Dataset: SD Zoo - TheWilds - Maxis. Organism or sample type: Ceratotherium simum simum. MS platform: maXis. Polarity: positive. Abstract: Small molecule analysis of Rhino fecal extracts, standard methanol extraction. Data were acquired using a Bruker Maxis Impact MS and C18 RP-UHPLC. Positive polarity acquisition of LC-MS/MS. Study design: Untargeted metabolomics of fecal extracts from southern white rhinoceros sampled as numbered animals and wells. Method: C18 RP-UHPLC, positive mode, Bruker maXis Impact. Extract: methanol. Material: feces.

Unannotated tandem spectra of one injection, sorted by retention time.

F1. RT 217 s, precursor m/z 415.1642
245.070 100
263.082 82
227.060 55
209.051 17
246.075 11
415.162 9
228.062 8
264.083 8
189.043 6

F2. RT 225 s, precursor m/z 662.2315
295.097 100
267.102 20
296.100 18
313.107 11
249.091 4

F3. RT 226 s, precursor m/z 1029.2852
387.076 100
699.175 94
700.179 26
369.065 24
388.078 19
370.068 9
701.178 8
375.088 8
353.104 8
389.083 6

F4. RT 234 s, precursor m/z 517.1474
517.147 100
473.157 16
501.113 8
179.035 6
333.058 5
163.037 5
295.065 4
445.145 3
425.142 3
121.026 3

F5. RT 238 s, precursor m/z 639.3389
639.344 100
345.180 65
470.266 56
514.259 44
305.149 35
333.063 33
515.255 18
344.173 18
471.269 15
287.138 14

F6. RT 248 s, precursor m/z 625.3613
622.029 100
623.032 23
540.006 13
468.249 7
477.990 5
593.334 5
558.017 5

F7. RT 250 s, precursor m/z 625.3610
622.029 100
623.032 24
540.006 13
468.250 7
593.333 5
477.988 5

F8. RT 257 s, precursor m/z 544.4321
544.434 100
508.412 27
526.416 15
142.123 11
244.239 10
227.209 8
270.218 6
286.247 6
509.417 5
421.350 5

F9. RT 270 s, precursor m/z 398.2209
107.049 100
206.118 80
277.193 25
207.122 12
137.059 9
278.196 8
149.059 7
147.046 6
108.054 6
181.085 6

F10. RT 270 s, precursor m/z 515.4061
515.406 100
513.391 71
259.202 25
477.371 17
293.211 17
495.384 11
257.184 10
137.058 5
123.043 5
239.176 5

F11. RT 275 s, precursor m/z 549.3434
300.183 100
299.175 46
549.343 37
425.266 24
301.186 19
424.260 14
426.270 6

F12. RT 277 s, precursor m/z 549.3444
300.185 100
299.177 38
549.343 34
425.262 22
301.186 19
426.273 15
424.259 12
193.081 6
415.156 5
261.114 5

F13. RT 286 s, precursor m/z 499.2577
305.126 100
287.117 57
269.107 36
306.131 15
499.260 15
270.109 11
323.136 10
251.095 8
123.042 8
288.119 6

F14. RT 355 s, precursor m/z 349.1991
349.199 100
121.101 5
237.116 4
235.096 3
291.162 3
133.100 3

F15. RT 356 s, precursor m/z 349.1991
349.199 100
159.117 3
195.060 3
146.980 3
91.054 3
347.221 3
97.066 2
107.086 2

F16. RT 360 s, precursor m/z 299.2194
299.220 100
105.070 12
91.055 9
283.033 9
266.997 8
281.052 8
123.079 7
145.101 7
135.117 6
218.947 5

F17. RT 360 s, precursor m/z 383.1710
121.063 100
123.044 74
209.074 45
197.085 44
255.118 42
324.140 38
137.055 38

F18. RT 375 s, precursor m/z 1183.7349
1183.736 100
183.152 7
932.551 5
381.245 5
357.187 4
569.274 4
425.217 4
601.372 4

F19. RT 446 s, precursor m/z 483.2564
237.109 100
481.236 88
209.079 60
193.081 58
137.057 57
123.042 56
309.163 56
239.094 55
224.094 51
165.050 51

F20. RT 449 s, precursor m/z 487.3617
487.362 100
133.100 16
209.079 5
123.042 5
179.070 5
223.094 5
269.134 5
366.160 4
137.059 4
313.198 4

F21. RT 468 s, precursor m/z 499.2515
197.081 100
181.083 99
123.043 76
309.168 65
237.110 57
179.066 50
195.099 49
179.104 48
293.172 45
295.151 45

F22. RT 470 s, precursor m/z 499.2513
197.080 100
123.042 88
295.153 68
237.108 65
235.129 55
209.078 50
181.086 49
137.060 48
293.173 46
195.098 42

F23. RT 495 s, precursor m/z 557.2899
123.043 100
237.110 94
223.065 76
197.079 69
295.152 61
355.069 56
239.125 42
226.953 36
555.302 34
137.057 34

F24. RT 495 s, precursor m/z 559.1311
559.131 100
123.042 22
181.084 13
195.101 10
197.078 10
209.078 9
295.155 8
211.094 7
210.081 7
237.109 6

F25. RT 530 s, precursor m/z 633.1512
633.150 100
123.042 10
329.156 10
209.080 8
295.154 5
181.083 5
385.186 4
179.103 4
195.099 4
183.062 4

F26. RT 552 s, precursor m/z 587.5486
587.550 100
123.042 11
251.128 7
211.094 7
197.080 7
181.084 6
237.112 6
137.058 5
267.122 5
327.136 5

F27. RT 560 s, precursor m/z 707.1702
707.167 100
123.044 6
193.085 5
237.110 4
369.190 4
137.058 4
295.157 4
223.095 4
255.123 4
181.085 4

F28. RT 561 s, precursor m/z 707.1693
707.166 100
123.042 8
181.088 6
195.101 6
137.057 6
705.379 5
237.113 5
311.151 5
197.080 5
193.085 4

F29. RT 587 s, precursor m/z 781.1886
781.189 100
237.111 8
123.042 7
295.155 7
779.381 7
181.084 6
255.120 6
216.923 6
271.117 5
209.077 5

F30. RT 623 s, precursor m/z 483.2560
237.111 100
123.042 96
295.152 77
181.084 64
195.099 53
209.078 50
223.092 42
483.253 37
251.127 35
481.256 35

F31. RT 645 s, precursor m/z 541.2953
237.110 100
295.152 76
181.084 70
123.043 64
209.077 37
195.100 36
235.131 34
197.080 34
223.094 32
193.082 29

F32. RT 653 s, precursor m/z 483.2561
237.110 100
295.150 70
123.043 69
195.101 51
235.132 49
179.069 36
181.085 36
223.094 35
197.079 34
251.125 29

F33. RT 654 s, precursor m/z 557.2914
123.042 100
237.110 92
181.084 89
295.153 66
195.100 60
137.058 56
226.954 40
193.083 40
255.121 39
311.147 34

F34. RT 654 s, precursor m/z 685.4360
685.436 100
237.110 6
137.058 5
197.079 5
311.149 5
193.082 4
255.118 4
329.155 4
369.184 3
295.153 3

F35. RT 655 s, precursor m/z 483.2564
237.111 100
123.042 76
181.085 70
295.154 63
195.099 59
209.081 54
235.131 53
137.058 41
179.069 39
193.083 35

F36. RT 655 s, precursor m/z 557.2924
181.084 100
237.111 93
123.041 87
195.101 73
295.151 64
137.057 63
311.148 47
209.077 44
223.095 42
255.120 42

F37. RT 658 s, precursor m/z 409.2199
237.110 100
179.069 68
409.218 65
123.041 52
223.094 51
351.176 38
179.103 38
209.078 33
221.115 32
177.090 32

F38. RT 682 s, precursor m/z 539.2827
282.280 100
237.109 47
295.151 44
181.082 33
123.041 33
195.099 28
177.091 26
193.085 23
251.125 20
137.058 20

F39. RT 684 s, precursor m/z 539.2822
282.281 100
295.152 56
237.109 53
123.041 50
181.085 38
209.079 30
251.125 29
195.099 28
197.079 28
179.068 26

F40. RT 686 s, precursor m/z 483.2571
237.110 100
123.042 95
181.083 73
295.150 71
235.130 50
223.095 49
179.068 46
351.177 42
195.098 41
251.126 39

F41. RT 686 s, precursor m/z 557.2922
237.109 100
123.042 89
295.153 78
181.085 68
195.099 62
311.148 43
197.078 41
137.058 39
555.275 38
158.966 34

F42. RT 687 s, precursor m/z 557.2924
123.042 100
181.085 76
237.110 76
195.100 55
295.151 49
251.127 49
179.067 43
197.078 39
137.058 39
193.084 38

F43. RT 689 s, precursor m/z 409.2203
237.109 100
179.068 53
409.220 50
223.093 42
123.042 29
351.179 27
195.097 27
205.043 24
209.079 23
181.083 23

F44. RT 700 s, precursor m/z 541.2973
237.111 100
123.042 76
295.154 76
181.084 54
539.289 43
193.084 43
195.098 41
209.079 38
351.179 34
179.067 33

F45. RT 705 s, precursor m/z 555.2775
237.110 100
181.085 87
195.099 81
295.150 77
123.042 77
197.078 66
311.147 52
209.080 47
255.119 44
223.094 43

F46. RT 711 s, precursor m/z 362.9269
90.977 100
158.964 39
226.951 28
193.086 24
361.233 24
123.043 19
305.211 18
307.152 16
295.119 16
305.134 16

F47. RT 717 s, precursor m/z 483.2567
237.111 100
123.042 81
181.085 69
295.153 48
195.100 45
483.257 41
209.081 37
179.070 34
277.139 33
235.130 29

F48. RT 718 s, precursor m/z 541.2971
123.042 100
237.110 81
295.152 74
181.083 73
539.284 42
235.131 40
223.096 40
195.100 40
293.141 35
193.082 34

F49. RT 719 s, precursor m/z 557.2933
181.084 100
123.042 94
237.110 66
195.100 66
295.152 55
235.132 37
137.058 36
209.076 36
311.148 36
251.125 33

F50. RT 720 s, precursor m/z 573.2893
123.042 100
195.100 65
181.084 65
197.078 56
329.156 55
237.110 52
269.137 42
573.287 36
295.152 35
137.059 35

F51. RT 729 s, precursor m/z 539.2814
200.953 100
237.110 17
226.951 14
158.963 10
223.093 10
64.979 9
235.132 9
537.266 9
137.058 8
195.100 8
